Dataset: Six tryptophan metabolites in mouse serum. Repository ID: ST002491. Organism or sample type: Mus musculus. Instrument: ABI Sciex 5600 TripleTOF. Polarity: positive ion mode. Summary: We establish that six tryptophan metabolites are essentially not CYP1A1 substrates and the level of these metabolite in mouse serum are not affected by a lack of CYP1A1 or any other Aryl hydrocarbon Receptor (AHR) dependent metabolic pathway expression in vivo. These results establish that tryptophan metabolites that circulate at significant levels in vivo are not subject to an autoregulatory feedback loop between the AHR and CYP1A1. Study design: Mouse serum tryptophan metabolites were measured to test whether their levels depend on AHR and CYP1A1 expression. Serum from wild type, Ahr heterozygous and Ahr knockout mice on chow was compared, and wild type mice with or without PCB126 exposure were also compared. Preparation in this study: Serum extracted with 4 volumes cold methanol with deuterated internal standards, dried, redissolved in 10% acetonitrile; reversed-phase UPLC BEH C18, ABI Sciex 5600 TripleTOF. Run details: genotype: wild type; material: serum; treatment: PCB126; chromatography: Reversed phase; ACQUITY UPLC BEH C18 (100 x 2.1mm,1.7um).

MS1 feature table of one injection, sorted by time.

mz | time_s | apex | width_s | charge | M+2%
578.4211 | 741 | 3.9e2 | 31 | - | -
297.1675 | 741 | 3.7e2 | 21 | - | -
140.0678 | 741 | 3.7e2 | 55 | - | -
325.1634 | 741 | 3.6e2 | 14 | - | -
253.1810 | 741 | 3.6e2 | 14 | - | -
295.1524 | 741 | 3.5e2 | 21 | - | -
269.1371 | 741 | 3.3e2 | 57 | - | -
375.1786 | 741 | 3.2e2 | 14 | - | -
214.1806 | 741 | 3.0e2 | 12 | - | -
269.1738 | 741 | 2.9e2 | 26 | - | -
410.3170 | 741 | 2.5e2 | 12 | - | -
401.2173 | 744 | 1.5e3 | 19 | - | -
465.2886 | 744 | 1.4e3 | 12 | - | -
423.1998 | 744 | 1.4e3 | 12 | - | -
333.2087 | 744 | 6.1e2 | 19 | - | -
418.2481 | 744 | 5.8e2 | 21 | - | -
295.2272 | 744 | 3.5e2 | 24 | - | -
185.0793 | 744 | 3.1e2 | 40 | - | -
382.2776 | 744 | 2.5e2 | 24 | - | -
215.1259 | 746 | 1.4e3 | 43 | - | -
387.2360 | 746 | 1.1e3 | 24 | - | -
149.0237 | 746 | 7.1e2 | 7 | - | -
253.1433 | 746 | 6.8e2 | 17 | - | -
365.1955 | 746 | 4.9e2 | 40 | - | -
552.3308 | 748 | 2.2e3 | 12 | - | -
291.1581 | 748 | 2.1e3 | 12 | - | -
233.1540 | 748 | 1.7e3 | 12 | - | -
432.2800 | 748 | 1.4e3 | 7 | - | -
266.1742 | 748 | 1.0e3 | 17 | - | -
323.1843 | 748 | 6.7e2 | 48 | - | -
478.2006 | 748 | 4.3e2 | 14 | - | -
451.1747 | 748 | 4.2e2 | 14 | - | -
317.1748 | 748 | 3.0e2 | 24 | - | -
313.9063 | 748 | 2.5e2 | 31 | - | -
213.1101 | 751 | 1.8e3 | 119 | - | -
480.2816 | 751 | 1.7e3 | 26 | - | -
485.2372 | 751 | 1.6e3 | 14 | - | -
199.0946 | 751 | 6.8e2 | 83 | - | -
503.8337 | 751 | 3.0e2 | 12 | - | -
225.1868 | 751 | 3.0e2 | 24 | - | -
184.0585 | 751 | 2.8e2 | 57 | - | -
536.3357 | 753 | 1.3e3 | 26 | - | -
524.3101 | 753 | 9.4e2 | 14 | - | -
359.2055 | 753 | 8.0e2 | 62 | - | -
243.1206 | 753 | 7.4e2 | 14 | - | -
349.1996 | 753 | 5.9e2 | 45 | - | -
293.2042 | 753 | 5.9e2 | 21 | - | -
525.3637 | 753 | 5.7e2 | 33 | - | -
447.2952 | 753 | 5.4e2 | 67 | - | -
424.2850 | 753 | 5.4e2 | 43 | - | -
410.3139 | 753 | 5.0e2 | 38 | - | -
542.3920 | 753 | 4.0e2 | 33 | - | -
150.1277 | 753 | 2.6e2 | 38 | - | -
78.9989 | 753 | 2.2e2 | 33 | - | -
237.1855 | 756 | 1.4e3 | 14 | - | -
415.2340 | 756 | 9.7e2 | 12 | - | -
337.2032 | 756 | 7.2e2 | 17 | - | -
281.1400 | 756 | 6.3e2 | 19 | - | -
538.3530 | 756 | 5.8e2 | 31 | - | -
247.1308 | 756 | 5.6e2 | 24 | - | -
518.3201 | 756 | 5.3e2 | 29 | - | -
362.3040 | 756 | 4.4e2 | 43 | - | -
558.3208 | 756 | 4.1e2 | 26 | - | -
341.1618 | 756 | 4.0e2 | 24 | - | -
396.2623 | 756 | 3.9e2 | 38 | - | -
175.1473 | 756 | 3.2e2 | 12 | - | -
459.3353 | 756 | 2.9e2 | 24 | - | -
501.3822 | 756 | 2.6e2 | 17 | - | -
757.3581 | 758 | 2.2e3 | 7 | - | -
373.2212 | 758 | 1.4e3 | 57 | - | -
511.3420 | 758 | 7.9e2 | 40 | - | -
309.2055 | 758 | 6.9e2 | 33 | - | -
293.1750 | 758 | 5.5e2 | 33 | - | -
481.2935 | 758 | 3.3e2 | 38 | - | -
347.2242 | 758 | 2.7e2 | 17 | - | -
325.1997 | 760 | 2.2e3 | 10 | - | -
285.2069 | 760 | 2.0e3 | 10 | - | -
501.3223 | 760 | 1.9e3 | 10 | - | -
483.3118 | 760 | 8.6e2 | 24 | - | -
475.3407 | 760 | 7.8e2 | 38 | - | -
363.2156 | 760 | 4.2e2 | 21 | - | -
586.4186 | 760 | 3.2e2 | 31 | - | -
379.1750 | 760 | 2.6e2 | 19 | - | -
453.3378 | 763 | 1.5e3 | 14 | 1 | -
263.1637 | 763 | 7.7e2 | 24 | - | -
303.1579 | 763 | 5.7e2 | 52 | - | -
390.2572 | 763 | 4.5e2 | 24 | - | -
211.0952 | 763 | 2.8e2 | 19 | - | -
556.2997 | 763 | 2.7e2 | 12 | - | -
315.1537 | 763 | 2.4e2 | 24 | - | -
226.1811 | 765 | 1.1e3 | 45 | - | -
425.3106 | 765 | 9.6e2 | 59 | - | -
433.3328 | 765 | 9.1e2 | 7 | - | -
431.3866 | 765 | 9.1e2 | 31 | - | -
257.1370 | 765 | 7.5e2 | 133 | - | -
415.3229 | 765 | 5.8e2 | 50 | - | -
370.2285 | 765 | 5.7e2 | 14 | - | -
162.0761 | 765 | 5.7e2 | 116 | - | -
413.2662 | 765 | 5.2e2 | 40 | - | -
413.3093 | 765 | 4.7e2 | 19 | - | -
244.1914 | 765 | 4.4e2 | 78 | - | -
555.2932 | 765 | 4.2e2 | 24 | - | -
583.2542 | 765 | 4.2e2 | 10 | - | -
459.3464 | 765 | 4.1e2 | 19 | - | -
241.1057 | 765 | 4.0e2 | 97 | - | -
354.2443 | 765 | 3.8e2 | 19 | - | -
271.1184 | 765 | 3.1e2 | 43 | - | -
208.1699 | 765 | 2.9e2 | 26 | - | -
173.0787 | 765 | 2.6e2 | 57 | - | -
274.1703 | 765 | 2.6e2 | 19 | - | -
327.2180 | 767 | 1.2e3 | 12 | - | -
362.2546 | 767 | 1.1e3 | 10 | - | -
503.3348 | 767 | 9.7e2 | 31 | - | -
333.1675 | 767 | 8.2e2 | 21 | - | -
489.3138 | 767 | 6.9e2 | 17 | - | -
209.1538 | 767 | 5.3e2 | 33 | - | -
411.2763 | 767 | 3.2e2 | 17 | - | -
247.1682 | 767 | 2.7e2 | 24 | - | -
55.0077 | 767 | 2.3e2 | 26 | - | -
381.1898 | 767 | 2.3e2 | 14 | - | -
53.0145 | 767 | 2.2e2 | 36 | - | -
584.3356 | 770 | 1.9e3 | 24 | 1 | -
475.2864 | 770 | 1.4e3 | 12 | - | -
311.1861 | 770 | 1.3e3 | 14 | - | -
495.3110 | 770 | 9.7e2 | 21 | - | -
447.3016 | 770 | 8.8e2 | 21 | - | -
319.1899 | 770 | 6.5e2 | 21 | - | -
283.1891 | 770 | 4.2e2 | 38 | - | -
281.1741 | 772 | 9.4e2 | 24 | - | -
461.2739 | 772 | 9.3e2 | 14 | - | -
560.3360 | 772 | 9.2e2 | 17 | - | -
305.1744 | 772 | 8.7e2 | 48 | - | -
429.2486 | 772 | 4.8e2 | 29 | - | -
582.3199 | 772 | 3.9e2 | 21 | - | -
451.2314 | 772 | 3.9e2 | 14 | - | -
474.3320 | 772 | 3.7e2 | 14 | - | -
368.1518 | 775 | 9.1e2 | 12 | - | -
335.2211 | 775 | 8.8e2 | 57 | - | -
437.3077 | 775 | 8.8e2 | 12 | 1 | -
235.1686 | 775 | 8.7e2 | 21 | - | -
456.3201 | 775 | 8.1e2 | 17 | - | -
406.2935 | 775 | 6.2e2 | 38 | - | -
323.1474 | 775 | 6.1e2 | 12 | - | -
623.3157 | 775 | 4.5e2 | 24 | - | -
297.1708 | 775 | 3.9e2 | 24 | - | -
509.3278 | 775 | 3.6e2 | 24 | - | -
412.2911 | 775 | 3.5e2 | 29 | - | -
253.1820 | 775 | 3.5e2 | 21 | - | -
157.0840 | 775 | 3.0e2 | 55 | - | -
283.2632 | 775 | 2.8e2 | 24 | - | -
400.2237 | 777 | 1.4e3 | 7 | - | -
540.3674 | 777 | 1.3e3 | 12 | - | -
347.1755 | 777 | 1.0e3 | 14 | - | -
490.2972 | 777 | 8.2e2 | 19 | - | -
426.3096 | 777 | 7.3e2 | 45 | - | -
469.2950 | 777 | 7.2e2 | 29 | - | -
498.3282 | 777 | 6.5e2 | 17 | - | -
442.3387 | 777 | 6.2e2 | 29 | - | -
339.2507 | 777 | 4.9e2 | 14 | - | -
323.2217 | 777 | 4.8e2 | 31 | - | -
299.1832 | 777 | 3.6e2 | 12 | - | -
387.2014 | 777 | 3.2e2 | 24 | - | -
184.9856 | 777 | 3.0e2 | 50 | - | -
361.2337 | 777 | 2.8e2 | 21 | - | -
138.9763 | 777 | 2.8e2 | 24 | - | -
197.1550 | 777 | 2.7e2 | 31 | - | -
243.8850 | 777 | 2.4e2 | 12 | - | -
451.3216 | 779 | 1.9e3 | 7 | - | -
309.2077 | 779 | 8.8e2 | 52 | - | -
611.3196 | 779 | 6.2e2 | 12 | - | -
606.3174 | 779 | 5.2e2 | 21 | - | -
392.2896 | 779 | 3.8e2 | 19 | - | -
539.3503 | 779 | 3.5e2 | 17 | - | -
281.2481 | 779 | 3.3e2 | 33 | - | -
510.2864 | 779 | 3.2e2 | 29 | - | -
561.3354 | 779 | 3.2e2 | 29 | - | -
393.2979 | 779 | 2.8e2 | 10 | - | -
487.3425 | 782 | 1.4e3 | 14 | - | -
315.1793 | 782 | 1.2e3 | 121 | - | -
384.3108 | 782 | 8.1e2 | 10 | - | -
562.3504 | 782 | 5.2e2 | 17 | - | -
449.2892 | 782 | 3.5e2 | 21 | - | -
410.2747 | 782 | 3.2e2 | 14 | - | -
485.3269 | 784 | 2.3e3 | 10 | - | -
366.2409 | 784 | 2.2e3 | 7 | - | -
278.2100 | 784 | 2.1e3 | 7 | - | -
534.3217 | 784 | 7.1e2 | 33 | - | -
287.1545 | 784 | 5.7e2 | 52 | - | -
335.1268 | 784 | 4.5e2 | 76 | - | -
443.3402 | 784 | 3.6e2 | 21 | - | -
600.4366 | 784 | 3.4e2 | 14 | - | -
295.1906 | 786 | 1.3e3 | 14 | - | -
307.1894 | 786 | 1.0e3 | 31 | - | -
332.2686 | 786 | 9.3e2 | 17 | - | -
301.1631 | 786 | 8.4e2 | 109 | - | -
195.1377 | 786 | 7.0e2 | 17 | - | -
255.1219 | 786 | 4.0e2 | 24 | - | -
289.1794 | 786 | 3.9e2 | 31 | - | -
331.2640 | 789 | 2.0e3 | 21 | - | -
487.3010 | 789 | 1.9e3 | 62 | - | -
